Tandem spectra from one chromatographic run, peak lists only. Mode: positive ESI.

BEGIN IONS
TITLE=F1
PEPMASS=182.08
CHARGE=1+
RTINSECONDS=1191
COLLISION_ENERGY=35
135.90 26
164.93 100
END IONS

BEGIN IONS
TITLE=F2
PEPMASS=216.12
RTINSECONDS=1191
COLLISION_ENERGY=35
125.93 25
198.03 100
END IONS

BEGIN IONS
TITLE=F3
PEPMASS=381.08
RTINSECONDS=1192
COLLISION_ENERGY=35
147.09 6
201.00 98
201.90 8
208.70 8
219.00 100
231.14 5
234.87 6
242.36 11
247.02 6
262.54 7
271.26 5
272.66 13
290.97 32
292.46 7
306.52 8
308.61 11
312.49 11
320.83 5
327.06 10
331.13 7
335.22 13
336.14 6
337.14 6
345.31 15
350.52 9
353.44 28
362.14 32
363.03 72
END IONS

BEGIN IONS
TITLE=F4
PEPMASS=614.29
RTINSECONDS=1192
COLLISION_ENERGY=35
270.03 27
443.18 100
553.26 8
END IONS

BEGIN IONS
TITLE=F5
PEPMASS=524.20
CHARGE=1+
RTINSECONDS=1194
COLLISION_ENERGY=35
164.93 15
181.99 100
END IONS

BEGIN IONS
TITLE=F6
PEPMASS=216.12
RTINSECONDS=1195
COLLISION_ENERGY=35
125.95 28
198.06 100
END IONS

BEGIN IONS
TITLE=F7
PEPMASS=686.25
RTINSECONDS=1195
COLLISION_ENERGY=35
223.02 4
247.16 6
252.90 14
271.01 24
277.01 4
288.83 37
306.98 12
319.58 6
324.91 100
342.89 42
344.10 10
352.25 6
486.99 12
523.89 91
END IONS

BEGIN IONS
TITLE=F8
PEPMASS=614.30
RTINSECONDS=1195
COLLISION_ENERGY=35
307.50 12
333.14 5
362.40 16
434.21 14
436.29 5
443.26 100
483.13 12
485.25 10
516.27 4
END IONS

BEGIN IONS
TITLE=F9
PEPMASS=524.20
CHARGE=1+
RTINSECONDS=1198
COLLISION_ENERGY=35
165.01 16
181.93 100
END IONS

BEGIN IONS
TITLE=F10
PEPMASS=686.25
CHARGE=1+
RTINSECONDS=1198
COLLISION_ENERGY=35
270.96 5
288.91 23
306.92 11
324.40 9
325.04 100
342.19 12
342.94 30
344.15 4
486.92 7
506.13 5
523.98 54
END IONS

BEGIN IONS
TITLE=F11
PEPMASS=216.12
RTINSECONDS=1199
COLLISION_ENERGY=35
126.01 26
198.06 100
END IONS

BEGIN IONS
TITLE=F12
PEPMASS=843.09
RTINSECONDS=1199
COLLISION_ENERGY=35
339.05 90
439.85 100
537.54 56
END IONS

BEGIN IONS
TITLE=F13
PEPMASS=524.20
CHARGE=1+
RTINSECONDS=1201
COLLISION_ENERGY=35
164.97 15
181.99 100
END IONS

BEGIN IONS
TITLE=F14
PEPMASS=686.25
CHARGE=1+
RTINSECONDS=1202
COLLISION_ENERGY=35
253.15 4
270.91 14
288.81 38
306.83 5
324.87 100
342.71 28
486.94 12
505.95 7
524.03 50
END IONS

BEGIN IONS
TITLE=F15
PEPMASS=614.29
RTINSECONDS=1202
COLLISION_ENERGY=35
259.99 4
271.14 4
272.22 16
307.41 5
397.04 6
440.16 5
443.22 100
451.85 5
533.94 6
542.83 4
565.81 5
END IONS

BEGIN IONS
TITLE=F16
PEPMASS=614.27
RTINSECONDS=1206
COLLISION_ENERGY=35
247.18 9
309.12 8
353.19 7
397.79 5
421.82 16
443.15 100
443.79 5
449.76 5
452.24 17
485.24 9
515.92 4
596.78 17
END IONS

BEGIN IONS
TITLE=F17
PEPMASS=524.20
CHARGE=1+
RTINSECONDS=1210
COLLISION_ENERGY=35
165.04 16
165.98 8
182.00 100
183.05 68
345.12 4
END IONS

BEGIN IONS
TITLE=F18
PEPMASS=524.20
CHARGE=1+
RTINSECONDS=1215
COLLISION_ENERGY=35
164.94 13
165.97 11
181.98 100
183.06 71
END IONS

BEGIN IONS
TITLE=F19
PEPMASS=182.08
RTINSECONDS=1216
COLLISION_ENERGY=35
136.03 27
164.95 100
END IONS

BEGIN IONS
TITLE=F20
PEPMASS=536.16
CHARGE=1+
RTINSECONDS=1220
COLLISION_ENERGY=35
165.03 16
181.98 100
281.03 6
519.33 15
END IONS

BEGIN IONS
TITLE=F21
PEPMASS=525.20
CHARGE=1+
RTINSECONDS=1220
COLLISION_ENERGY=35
164.94 14
166.00 12
181.98 100
183.00 79
344.93 4
END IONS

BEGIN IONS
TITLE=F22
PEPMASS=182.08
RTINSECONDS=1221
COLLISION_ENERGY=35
135.95 23
164.97 100
END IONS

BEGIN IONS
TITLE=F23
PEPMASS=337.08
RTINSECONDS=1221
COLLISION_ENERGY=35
96.92 5
126.98 22
128.97 5
144.95 12
146.92 7
162.96 5
174.21 6
174.89 24
192.89 26
273.10 5
290.89 17
301.11 11
319.02 100
END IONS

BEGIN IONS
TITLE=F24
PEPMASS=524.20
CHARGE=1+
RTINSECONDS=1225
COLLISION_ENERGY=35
164.93 17
182.03 100
END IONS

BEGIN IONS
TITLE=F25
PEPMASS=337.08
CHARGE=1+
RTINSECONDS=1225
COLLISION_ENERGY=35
96.93 4
126.97 19
144.96 12
146.93 5
174.14 15
175.02 19
192.86 24
272.93 4
290.98 14
301.00 7
318.97 100
END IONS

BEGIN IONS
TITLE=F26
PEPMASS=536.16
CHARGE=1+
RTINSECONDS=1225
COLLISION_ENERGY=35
164.99 17
181.99 100
281.06 6
519.28 10
END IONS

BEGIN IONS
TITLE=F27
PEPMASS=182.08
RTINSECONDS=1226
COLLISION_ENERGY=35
136.02 26
164.91 100
END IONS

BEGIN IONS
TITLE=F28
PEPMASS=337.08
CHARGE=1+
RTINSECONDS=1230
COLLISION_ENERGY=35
126.98 18
128.98 4
144.83 9
146.90 5
174.07 14
174.90 19
192.97 27
272.94 8
291.02 13
301.02 24
319.04 100
END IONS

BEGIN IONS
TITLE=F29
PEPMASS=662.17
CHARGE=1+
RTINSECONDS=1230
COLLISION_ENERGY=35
187.33 6
304.98 10
308.11 100
314.89 5
323.14 9
360.61 5
388.96 4
409.24 4
481.10 11
482.02 8
495.38 4
498.90 6
541.18 6
547.19 5
601.62 6
625.14 8
626.37 5
643.29 17
644.25 11
END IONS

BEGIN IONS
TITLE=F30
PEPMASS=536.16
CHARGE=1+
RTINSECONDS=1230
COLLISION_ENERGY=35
165.00 17
182.05 100
519.48 6
END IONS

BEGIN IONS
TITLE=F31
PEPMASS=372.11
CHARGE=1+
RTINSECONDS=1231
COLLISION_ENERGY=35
192.89 13
318.94 17
336.91 100
354.08 4
END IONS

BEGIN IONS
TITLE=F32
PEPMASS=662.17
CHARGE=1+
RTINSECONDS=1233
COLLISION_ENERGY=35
247.18 5
288.78 6
308.10 100
332.21 4
348.81 5
350.06 7
359.90 5
409.17 8
410.07 8
467.29 4
480.97 6
499.02 5
500.22 10
547.44 8
571.49 10
624.81 6
626.03 11
643.14 19
644.06 27
END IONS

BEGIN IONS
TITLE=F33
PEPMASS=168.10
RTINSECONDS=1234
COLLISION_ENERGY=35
149.93 100
END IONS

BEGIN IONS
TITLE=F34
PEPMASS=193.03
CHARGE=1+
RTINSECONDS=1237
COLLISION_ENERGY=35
146.88 5
174.87 100
END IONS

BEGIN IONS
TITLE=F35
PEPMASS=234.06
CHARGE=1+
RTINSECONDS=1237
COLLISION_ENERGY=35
160.06 4
174.08 11
187.97 16
192.00 8
198.03 5
206.08 16
215.02 5
216.04 100
217.08 4
END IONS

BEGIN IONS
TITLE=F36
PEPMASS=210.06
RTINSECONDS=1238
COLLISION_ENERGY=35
174.85 6
192.83 100
END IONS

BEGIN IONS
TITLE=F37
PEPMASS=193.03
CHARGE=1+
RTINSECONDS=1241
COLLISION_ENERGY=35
146.87 5
174.87 100
END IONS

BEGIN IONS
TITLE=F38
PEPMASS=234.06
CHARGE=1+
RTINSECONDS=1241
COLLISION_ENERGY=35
174.11 10
187.98 12
190.09 4
192.12 11
206.01 18
215.10 8
216.04 100
END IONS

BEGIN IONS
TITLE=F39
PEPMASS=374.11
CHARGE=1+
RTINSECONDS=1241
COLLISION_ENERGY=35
136.03 5
164.95 14
182.05 100
END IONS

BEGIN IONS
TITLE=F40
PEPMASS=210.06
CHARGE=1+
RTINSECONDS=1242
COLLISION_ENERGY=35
174.98 6
192.85 100
END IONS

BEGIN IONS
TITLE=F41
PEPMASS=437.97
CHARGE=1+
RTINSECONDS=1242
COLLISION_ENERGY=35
393.95 100
END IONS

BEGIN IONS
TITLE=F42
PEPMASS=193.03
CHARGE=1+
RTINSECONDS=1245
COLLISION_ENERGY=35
146.85 6
174.86 100
END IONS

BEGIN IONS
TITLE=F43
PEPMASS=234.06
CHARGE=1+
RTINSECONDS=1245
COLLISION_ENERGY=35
174.02 12
187.93 14
192.02 14
205.96 19
215.26 7
216.14 100
END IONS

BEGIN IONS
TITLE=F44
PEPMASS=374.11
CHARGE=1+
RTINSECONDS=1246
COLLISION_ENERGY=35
136.06 6
164.91 14
182.06 100
356.21 5
END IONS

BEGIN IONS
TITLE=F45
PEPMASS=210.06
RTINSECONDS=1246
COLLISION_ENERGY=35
174.81 5
192.83 100
END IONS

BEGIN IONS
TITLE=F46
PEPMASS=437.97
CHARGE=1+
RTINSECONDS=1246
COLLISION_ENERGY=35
393.98 100
END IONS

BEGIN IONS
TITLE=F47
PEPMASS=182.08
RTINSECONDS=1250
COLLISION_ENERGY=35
135.99 25
164.94 100
END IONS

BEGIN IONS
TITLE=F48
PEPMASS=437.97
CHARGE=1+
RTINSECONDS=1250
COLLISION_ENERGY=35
393.98 100
END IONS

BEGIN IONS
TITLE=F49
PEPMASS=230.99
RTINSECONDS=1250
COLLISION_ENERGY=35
69.93 6
81.02 4
85.93 17
86.87 5
115.94 12
117.16 7
126.94 7
139.87 9
143.14 10
144.09 7
152.96 5
166.00 11
167.16 11
170.94 6
182.20 9
183.04 19
183.98 26
185.04 76
187.06 5
188.11 6
189.06 8
193.95 29
195.11 29
202.11 31
203.20 21
212.08 59
213.00 100
213.93 7
END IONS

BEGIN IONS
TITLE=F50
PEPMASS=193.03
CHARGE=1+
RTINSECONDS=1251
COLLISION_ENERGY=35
97.91 6
108.95 13
125.94 4
138.00 4
147.97 9
151.03 4
152.02 5
158.97 5
165.33 7
166.10 100
175.90 63
END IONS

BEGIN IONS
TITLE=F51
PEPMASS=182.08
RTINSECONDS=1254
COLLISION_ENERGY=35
135.93 26
164.88 100
END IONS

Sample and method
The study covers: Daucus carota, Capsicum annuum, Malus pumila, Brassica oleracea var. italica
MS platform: LTQ-FT (Thermo Fisher Scientific)
Run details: isolate: KDRI2022_SE62_KP010; tissue: peeled fruit; organism: Citrus unshiu
Dataset: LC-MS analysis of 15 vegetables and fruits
